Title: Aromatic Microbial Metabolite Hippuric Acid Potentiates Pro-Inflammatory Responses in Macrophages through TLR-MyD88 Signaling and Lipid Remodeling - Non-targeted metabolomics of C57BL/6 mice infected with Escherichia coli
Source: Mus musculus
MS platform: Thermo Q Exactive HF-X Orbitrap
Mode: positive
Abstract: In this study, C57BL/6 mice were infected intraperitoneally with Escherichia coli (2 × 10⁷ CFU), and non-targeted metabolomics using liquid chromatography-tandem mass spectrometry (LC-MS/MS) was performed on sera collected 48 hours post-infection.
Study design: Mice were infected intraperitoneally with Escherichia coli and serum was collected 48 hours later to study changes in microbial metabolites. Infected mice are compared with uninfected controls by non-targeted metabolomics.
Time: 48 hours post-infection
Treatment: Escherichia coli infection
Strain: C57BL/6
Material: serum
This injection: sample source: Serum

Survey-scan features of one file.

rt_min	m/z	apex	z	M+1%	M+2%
1.88	424.307	5.0e5	-	-	-
1.88	151.076	3.5e5	-	-	-
1.88	60.593	3.1e5	-	-	-
1.90	482.325	2.9e6	1	23	-
1.90	55.259	2.8e6	-	-	-
1.90	208.097	1.8e6	-	-	-
1.90	508.341	1.4e6	1	42	-
1.90	120.081	1.3e6	-	-	-
1.90	218.139	9.0e5	-	-	-
1.90	124.336	8.2e5	-	-	-
1.90	394.296	7.2e5	-	-	-
1.90	478.330	6.0e5	-	-	-
1.90	584.335	5.9e5	-	-	-
1.90	344.229	5.8e5	-	-	-
1.90	371.327	4.7e5	-	-	-
1.90	125.000	4.7e5	-	-	-
1.90	331.341	4.3e5	-	-	-
1.90	440.028	4.0e5	-	-	-
1.90	353.248	3.8e5	-	-	-
1.91	370.296	5.2e6	1	19	-
1.91	442.354	3.0e6	1	25	-
1.91	239.149	2.6e6	-	-	-
1.91	86.097	1.9e6	-	-	-
1.91	482.362	1.6e6	1	25	-
1.91	132.102	1.5e6	-	-	-
1.91	128.107	1.5e6	-	-	-
1.91	199.108	1.3e6	-	-	-
1.91	440.338	1.2e6	-	-	-
1.91	496.313	1.2e6	-	-	-
1.91	434.240	1.0e6	-	-	-
1.91	496.430	7.8e5	-	-	-
1.91	444.369	7.5e5	-	-	-
1.91	228.178	6.1e5	-	-	-
1.91	540.367	6.1e5	-	-	-
1.91	315.134	3.6e5	-	-	-
1.93	468.310	3.3e6	1	30	-
1.93	343.296	2.4e6	-	-	-
1.93	349.238	2.0e6	-	-	-
1.93	368.280	1.3e6	-	-	-
1.93	240.143	1.0e6	-	-	-
